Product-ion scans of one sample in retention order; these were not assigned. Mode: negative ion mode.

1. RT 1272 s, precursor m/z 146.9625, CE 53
61.9882 1.000
90.9722 0.082
89.0253 0.063
102.9500 0.046
82.9884 0.041

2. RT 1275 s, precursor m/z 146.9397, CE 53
61.9882 1.000
87.9258 0.104
102.9501 0.089
58.9588 0.061
89.0249 0.052
91.8574 0.047
87.9132 0.041
62.0569 0.039
59.9329 0.038

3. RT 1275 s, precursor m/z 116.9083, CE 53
99.9268 1.000
112.7336 0.331
107.2965 0.287
78.7106 0.281
58.3677 0.273

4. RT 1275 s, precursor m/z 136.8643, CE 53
93.0355 1.000
136.8642 0.886
53.4232 0.195
74.9006 0.194
61.1402 0.188
79.6473 0.187
111.7759 0.179

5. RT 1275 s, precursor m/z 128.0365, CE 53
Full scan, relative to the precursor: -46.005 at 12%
90.9251 1.000
70.6541 0.836

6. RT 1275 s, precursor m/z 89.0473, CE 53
71.0140 1.000
87.0094 0.695
72.9935 0.188

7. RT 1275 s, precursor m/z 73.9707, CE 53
67.6890 1.000
54.2757 0.762

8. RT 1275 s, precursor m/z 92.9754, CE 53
53.4464 1.000
53.9678 0.946
59.2180 0.894
55.3693 0.796

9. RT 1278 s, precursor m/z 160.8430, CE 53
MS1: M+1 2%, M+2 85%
160.8433 1.000
59.0137 0.157
73.0298 0.157
61.0764 0.100
55.8994 0.096

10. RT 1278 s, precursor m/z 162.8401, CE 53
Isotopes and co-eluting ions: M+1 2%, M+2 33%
162.8406 1.000
141.5281 0.123
74.4538 0.090

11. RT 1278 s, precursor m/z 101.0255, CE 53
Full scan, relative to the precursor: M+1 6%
53.4724 1.000
75.9645 0.944
69.3890 0.935
55.2028 0.793

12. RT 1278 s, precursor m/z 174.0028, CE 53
61.9883 1.000
91.0548 0.075
93.9686 0.059
50.9888 0.048

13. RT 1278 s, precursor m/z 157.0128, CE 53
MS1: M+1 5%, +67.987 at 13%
89.0252 1.000
135.6897 0.185
102.5923 0.176
139.7528 0.172
61.2183 0.152
85.3822 0.145
65.3842 0.138
55.7909 0.134

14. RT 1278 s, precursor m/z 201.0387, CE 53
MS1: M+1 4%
89.0250 1.000
73.0233 0.137
176.2248 0.125
71.9835 0.116

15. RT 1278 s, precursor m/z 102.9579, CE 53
59.0138 1.000
73.0297 0.846
57.0344 0.571

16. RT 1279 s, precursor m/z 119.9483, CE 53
61.9883 1.000
108.9080 0.203
87.2245 0.168
79.1735 0.147
54.0253 0.143
76.3578 0.140
59.7427 0.138
55.7337 0.133

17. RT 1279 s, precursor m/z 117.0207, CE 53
99.9269 1.000
73.0296 0.451
71.0502 0.414

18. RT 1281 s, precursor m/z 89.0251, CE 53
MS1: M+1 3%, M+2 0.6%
89.0251 1.000
71.0139 0.026
87.0092 0.016

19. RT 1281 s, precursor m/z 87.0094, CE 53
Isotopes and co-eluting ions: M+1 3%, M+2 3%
87.0095 1.000
50.1623 0.232
78.5618 0.221
77.0555 0.219
54.4422 0.211
54.3829 0.208
51.4433 0.203
52.2068 0.196
56.9416 0.193
51.3300 0.183
53.7492 0.180

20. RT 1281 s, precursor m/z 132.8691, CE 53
132.8693 1.000
87.7534 0.115
78.3987 0.104
50.8184 0.090

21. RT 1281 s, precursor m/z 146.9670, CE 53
61.9882 1.000
87.9259 0.073
89.0254 0.058
118.9677 0.041
54.9753 0.036

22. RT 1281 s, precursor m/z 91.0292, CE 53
91.0296 1.000
85.9247 0.361
78.0659 0.332
51.9433 0.315
57.0439 0.288

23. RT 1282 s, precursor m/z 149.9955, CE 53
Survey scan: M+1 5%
149.9951 1.000
119.1445 0.941
68.0940 0.929
90.0329 0.860

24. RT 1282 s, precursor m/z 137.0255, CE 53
93.0353 1.000
137.0259 0.265
66.0908 0.155
83.8949 0.141

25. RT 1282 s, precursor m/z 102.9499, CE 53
59.0137 1.000
73.0296 0.734
57.0344 0.578
66.0310 0.247

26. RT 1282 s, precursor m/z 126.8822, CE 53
82.9466 1.000
80.2508 0.184
52.1115 0.156

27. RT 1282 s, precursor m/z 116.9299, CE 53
116.9300 1.000
99.9269 0.735
73.0296 0.698
62.9331 0.403

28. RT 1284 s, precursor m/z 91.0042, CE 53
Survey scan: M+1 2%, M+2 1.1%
59.9057 1.000
51.4403 0.843
52.2297 0.812

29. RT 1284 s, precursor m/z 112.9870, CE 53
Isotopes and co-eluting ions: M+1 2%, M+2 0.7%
68.9958 1.000
71.9862 0.111
94.8807 0.105
84.9454 0.103
102.0726 0.099
71.0439 0.094

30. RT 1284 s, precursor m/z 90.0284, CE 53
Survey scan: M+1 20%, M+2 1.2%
90.0284 1.000
86.2768 0.050
50.3916 0.046
88.0504 0.044
50.6000 0.042
53.6924 0.036

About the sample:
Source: Rattus norvegicus
Acquired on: Thermo Q Exactive Orbitrap
Sample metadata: health: chronic social isolation (depression model); treatment: vehicle (saline); time: 3 weeks treatment; material: serum; group: Chronic social isolation; chromatography: HILIC; SeQuant ZIC-HILIC (150 x 2.1mm,5um)
Study: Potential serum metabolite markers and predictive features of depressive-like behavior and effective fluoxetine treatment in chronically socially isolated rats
